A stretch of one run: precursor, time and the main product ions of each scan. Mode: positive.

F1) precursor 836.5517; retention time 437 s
836.5521|100% / 688.4041|20% / 734.4839|10% / 689.4095|9% / 586.3378|7% / 558.3419|6% / 660.4088|5% / 484.2693|5% / 762.4812|5% / 735.4851|4%

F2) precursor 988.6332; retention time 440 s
988.6340|100% / 986.6161|16% / 932.5721|3% / 195.0978|2% / 123.0422|2% / 181.0837|2% / 197.0765|2% / 253.1054|1% / 138.0651|1% / 137.0577|1%

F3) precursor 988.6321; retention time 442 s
988.6330|100% / 986.6161|23% / 123.0406|7% / 121.0619|7% / 195.0992|6% / 253.0996|6% / 985.6309|6% / 209.0776|6% / 193.0858|5% / 271.1187|5%

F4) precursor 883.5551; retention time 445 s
883.5541|100% / 881.5448|3% / 459.2353|2% / 123.0420|2% / 385.1626|2% / 827.4862|2% / 487.2358|1% / 137.0575|1% / 209.0780|1% / 181.0838|1%

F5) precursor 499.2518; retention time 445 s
123.0422|100% / 181.0827|79% / 255.1203|60% / 209.0783|51% / 237.1091|51% / 122.0955|50% / 137.0562|49% / 195.0984|44% / 295.1513|40% / 223.0937|39%

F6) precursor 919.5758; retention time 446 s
919.5760|100% / 863.5165|2% / 864.5154|1%

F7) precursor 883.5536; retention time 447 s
883.5543|100% / 827.4935|2% / 137.0565|2% / 881.5397|2% / 209.0793|2% / 181.0824|1% / 123.0418|1% / 237.1088|1% / 255.1198|1% / 828.4954|1%

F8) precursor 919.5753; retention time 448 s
919.5746|100% / 863.5106|2% / 916.6130|1% / 864.5133|1% / 917.6115|1%

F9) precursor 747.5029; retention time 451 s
747.5025|100% / 745.4848|13% / 688.5104|5% / 123.0423|4% / 137.0579|4% / 255.1202|3% / 691.4450|3% / 385.1819|3% / 195.0984|2% / 197.0796|2%

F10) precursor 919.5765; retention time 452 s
919.5773|100% / 916.6096|4% / 863.5211|2% / 917.6224|2% / 864.5151|2% / 255.1199|1% / 137.0569|1% / 123.0410|1% / 856.5833|1% / 165.0500|1%

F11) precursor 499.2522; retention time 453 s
123.0412|100% / 181.0838|100% / 237.1100|79% / 137.0558|78% / 209.0769|63% / 122.0979|55% / 255.1199|54% / 195.0987|53% / 253.1066|45% / 179.0689|44%

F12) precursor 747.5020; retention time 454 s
747.5025|100% / 745.4872|8% / 745.5442|6% / 123.0424|5% / 387.1987|4% / 255.1233|4% / 744.5353|4% / 181.0830|4% / 691.4383|4% / 195.0996|3%

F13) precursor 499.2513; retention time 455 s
123.0415|100% / 195.0996|54% / 181.0832|44% / 255.1201|43% / 237.1070|40% / 197.0788|38% / 137.0573|37% / 499.2451|33% / 183.0629|32% / 295.1502|29%

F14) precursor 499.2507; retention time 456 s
123.0409|100% / 237.1107|83% / 181.0838|69% / 137.0579|66% / 195.0990|54% / 179.0681|49% / 255.1218|49% / 295.1528|47% / 251.1235|46% / 197.0785|46%

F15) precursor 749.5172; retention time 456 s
749.5162|100% / 747.5016|38% / 251.0909|5% / 387.1983|3% / 123.0407|3% / 693.4544|3% / 385.1807|3% / 195.0983|3% / 255.1172|2% / 122.0958|2%

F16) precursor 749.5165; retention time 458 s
749.5172|100% / 747.5018|74% / 251.0912|19% / 687.4807|8% / 575.3575|5% / 205.0846|4% / 269.0999|3% / 252.0918|3% / 223.0952|3% / 635.3780|3%

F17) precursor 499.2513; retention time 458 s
123.0414|100% / 181.0823|60% / 237.1113|44% / 255.1207|43% / 209.0790|43% / 223.0936|40% / 235.1308|38% / 179.1053|38% / 499.2527|38% / 137.0574|34%

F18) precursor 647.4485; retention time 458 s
647.4509|100% / 329.1575|31% / 535.3230|23% / 255.1185|20% / 123.0406|19% / 137.0565|17% / 213.0753|15% / 341.1605|15% / 197.0760|13% / 536.3301|12%

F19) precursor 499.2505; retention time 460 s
123.0407|100% / 181.0825|80% / 195.1003|45% / 237.1112|44% / 255.1177|43% / 137.0564|42% / 122.0955|39% / 295.1517|36% / 253.1045|35% / 179.1024|32%

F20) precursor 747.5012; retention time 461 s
747.5004|100% / 269.1021|28% / 744.5376|22% / 251.0912|19% / 745.5403|18% / 687.4814|16% / 233.0797|8% / 688.4842|8% / 575.3558|5% / 223.0935|5%

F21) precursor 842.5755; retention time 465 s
842.5756|100% / 346.1631|13% / 782.5514|10% / 364.1771|5% / 123.0412|4% / 783.5622|4% / 318.1695|4% / 300.1591|4% / 347.1692|3% / 730.4439|3%

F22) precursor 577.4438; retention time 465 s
577.4440|100% / 575.4144|17% / 295.1866|10% / 122.0955|3% / 295.1562|2% / 123.0409|2% / 137.0553|2% / 195.0988|2% / 255.1198|2% / 181.0811|2%

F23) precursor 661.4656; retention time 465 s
661.4646|100% / 658.5022|16% / 549.3403|16% / 225.0756|16% / 601.4430|11% / 659.5101|10% / 489.3180|6% / 329.1570|5% / 550.3403|5% / 197.0789|5%

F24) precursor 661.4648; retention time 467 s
661.4641|100% / 225.0749|32% / 601.4427|20% / 658.5008|12% / 489.3192|12% / 549.3400|11% / 659.5042|8% / 602.4476|6% / 207.0634|6% / 226.0773|5%

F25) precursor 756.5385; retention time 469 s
756.5386|100% / 320.1493|18% / 696.5207|12% / 644.4125|7% / 584.3940|6% / 209.0780|5% / 697.5238|5% / 321.1505|4% / 123.0403|4% / 585.3976|4%

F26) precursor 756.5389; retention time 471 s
756.5391|100% / 123.0413|15% / 320.1483|13% / 696.5201|10% / 385.1836|9% / 253.1079|9% / 209.0779|9% / 267.1201|8% / 644.4127|7% / 329.1573|7%

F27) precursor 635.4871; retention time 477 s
635.4863|100% / 329.1600|17% / 633.4587|13% / 123.0406|11% / 195.0993|8% / 255.1202|7% / 183.0638|7% / 353.2276|6% / 237.1078|6% / 137.0582|6%

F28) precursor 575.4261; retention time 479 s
329.1568|100% / 181.0836|98% / 123.0409|88% / 572.5099|85% / 573.4094|71% / 197.0759|71% / 195.1001|64% / 251.1262|61% / 313.1628|55% / 573.2971|55%

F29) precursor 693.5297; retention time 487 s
693.5300|100% / 411.2734|4% / 329.1582|4% / 137.0571|3% / 385.1877|2% / 197.0777|2% / 255.1214|2% / 295.1506|2% / 195.0998|2% / 123.0422|1%

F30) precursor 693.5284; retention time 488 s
693.5278|100% / 123.0414|3% / 411.2680|3% / 181.0819|3% / 385.1868|3% / 329.1553|3% / 255.1256|3% / 209.0768|2% / 137.0559|2% / 237.1101|2%

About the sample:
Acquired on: impact HD
Preparation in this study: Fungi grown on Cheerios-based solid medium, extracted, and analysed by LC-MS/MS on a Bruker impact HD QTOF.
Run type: medium control
Material: fungal culture extract
Medium: Cheerios-based medium
Title: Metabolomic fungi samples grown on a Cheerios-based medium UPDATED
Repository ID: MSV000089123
